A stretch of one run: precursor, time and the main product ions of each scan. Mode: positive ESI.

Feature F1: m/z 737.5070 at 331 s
118.0933: 0.079
205.1234: 0.064
235.0974: 0.074
259.9961: 0.057
281.1520: 0.061
337.2315: 0.142
345.1639: 0.059
359.2195: 0.115
360.1715: 0.059
378.8720: 0.079
395.2778: 0.076
421.1955: 0.079
423.2238: 0.074
425.2131: 0.130
437.2480: 0.084
448.1741: 0.059
449.2874: 0.059
520.6700: 0.096
527.2532: 0.061
543.3011: 0.086
557.0539: 0.069
559.2875: 0.059
572.2301: 0.057
592.6898: 0.076
615.2274: 0.064
615.9233: 0.064
693.0139: 0.057
737.5012: 1.000

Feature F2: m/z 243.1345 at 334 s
85.1029: 0.071
86.1102: 0.044
161.1235: 0.040
173.9907: 0.028
179.0011: 0.038
187.0689: 0.021
187.1148: 0.042
208.1841: 0.038
243.1346: 1.000

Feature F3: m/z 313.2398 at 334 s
79.0528: 0.048
81.0737: 0.026
83.0875: 0.051
95.0506: 0.040
105.0297: 0.074
124.1245: 0.036
127.1087: 0.026
133.0308: 0.026
141.1303: 0.040
148.9729: 0.030
149.0599: 1.000
149.0968: 0.036
150.0674: 0.122
157.0785: 0.028
163.1198: 0.043
166.1182: 0.030
195.1445: 0.026
212.0773: 0.027
249.2184: 0.032
253.0250: 0.027
268.2337: 0.038
275.2042: 0.026
277.2169: 0.027
286.7890: 0.033
293.2125: 0.049
295.2312: 0.090
296.2298: 0.036
297.2378: 0.043

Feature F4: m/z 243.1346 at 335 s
85.0986: 0.048
113.0939: 0.122
125.0297: 0.072
133.1000: 0.060
159.1183: 0.075
181.1198: 0.051
200.1587: 0.051
201.0133: 0.090
206.1242: 0.066
217.0687: 0.069
221.0091: 0.066
243.1372: 1.000

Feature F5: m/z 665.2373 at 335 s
118.0014: 0.074
138.0948: 0.060
219.0629: 0.064
239.9569: 0.049
335.1787: 0.047
335.2370: 0.049
337.1049: 0.953
338.1068: 0.268
347.2185: 0.052
349.1590: 0.066
350.2122: 0.107
351.1201: 1.000
352.1236: 0.107
353.0934: 0.074
353.1274: 0.074
393.1221: 0.054
424.6860: 0.054
432.2472: 0.064
433.2338: 0.078
489.2495: 0.047
489.6931: 0.056
520.3228: 0.052
598.7189: 0.078
629.4521: 0.060
631.0332: 0.054
662.4243: 0.054
663.3342: 0.064
663.4158: 0.140

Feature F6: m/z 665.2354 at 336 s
95.0878: 0.034
105.0367: 0.053
111.0772: 0.031
125.0596: 0.034
128.9568: 0.037
252.2799: 0.046
293.2193: 0.031
305.9716: 0.042
337.1042: 0.896
338.1127: 0.082
339.1093: 0.060
351.1192: 1.000
352.1209: 0.209
375.1884: 0.044
389.2315: 0.035
421.2210: 0.045
424.2343: 0.042
435.0298: 0.033
477.2286: 0.064
515.2189: 0.031
569.3797: 0.052
581.4241: 0.037
611.2504: 0.031
623.6843: 0.041
630.9451: 0.033
634.6621: 0.037
662.4575: 0.033
663.4075: 0.090

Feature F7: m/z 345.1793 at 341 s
105.0308: 0.101
134.0706: 0.086
139.1156: 0.092
163.0734: 1.000
164.0803: 0.240
165.0760: 0.080
177.1646: 0.077
207.1210: 0.089
212.9358: 0.065
221.1149: 0.109
233.0530: 0.098
239.0594: 0.062
269.2247: 0.077
280.2291: 0.059
283.1516: 0.062
289.0333: 0.092
289.1108: 0.071
289.1405: 0.124
290.1248: 0.074
303.2922: 0.074
307.0028: 0.059
307.1216: 0.059
309.1947: 0.115
325.1843: 0.056
326.6611: 0.139
343.1471: 0.115
343.2174: 0.056
345.1763: 0.914

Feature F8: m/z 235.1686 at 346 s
83.0189: 0.050
177.1042: 0.068
179.1060: 0.087
213.0001: 0.037
233.0676: 0.060
235.1669: 1.000

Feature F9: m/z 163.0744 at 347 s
91.0528: 0.043
105.0327: 0.582
106.0390: 0.032
151.0416: 0.050
163.0740: 1.000

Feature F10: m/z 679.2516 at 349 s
333.2028: 0.012
337.0319: 0.014
337.1035: 1.000
338.1084: 0.240
365.1354: 0.628
366.0872: 0.013
366.1405: 0.132
367.1414: 0.040
676.4178: 0.012
677.4355: 0.014

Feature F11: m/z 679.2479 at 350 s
155.0850: 0.015
163.0574: 0.019
206.2171: 0.017
239.0759: 0.015
241.1093: 0.015
249.0653: 0.015
255.1620: 0.016
276.1520: 0.015
333.2112: 0.027
334.2095: 0.029
337.1046: 0.927
338.1087: 0.236
339.1028: 0.020
351.1906: 0.015
364.8944: 0.015
365.0287: 0.030
365.1351: 1.000
366.1389: 0.129
367.1398: 0.044
379.1798: 0.017
394.1036: 0.020
395.2526: 0.016
533.2297: 0.022
541.0231: 0.015
589.8209: 0.018
666.1573: 0.018
675.4523: 0.019
677.4336: 0.042

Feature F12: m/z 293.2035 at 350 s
137.0801: 0.266
145.0645: 0.184
163.1470: 0.239
181.1206: 0.147
185.0016: 0.174
185.1338: 0.165
221.1126: 1.000
223.0900: 0.248
237.1443: 0.165
261.0571: 0.229
277.1759: 0.174
277.2110: 0.156
291.1621: 0.413

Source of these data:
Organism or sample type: Homo sapiens
MS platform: maXis
Study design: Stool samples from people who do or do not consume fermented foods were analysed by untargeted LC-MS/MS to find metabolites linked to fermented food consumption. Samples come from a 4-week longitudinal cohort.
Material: feces
Data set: Danone fermentation study
Tags: fecal, fermentation, fermented foods
Repository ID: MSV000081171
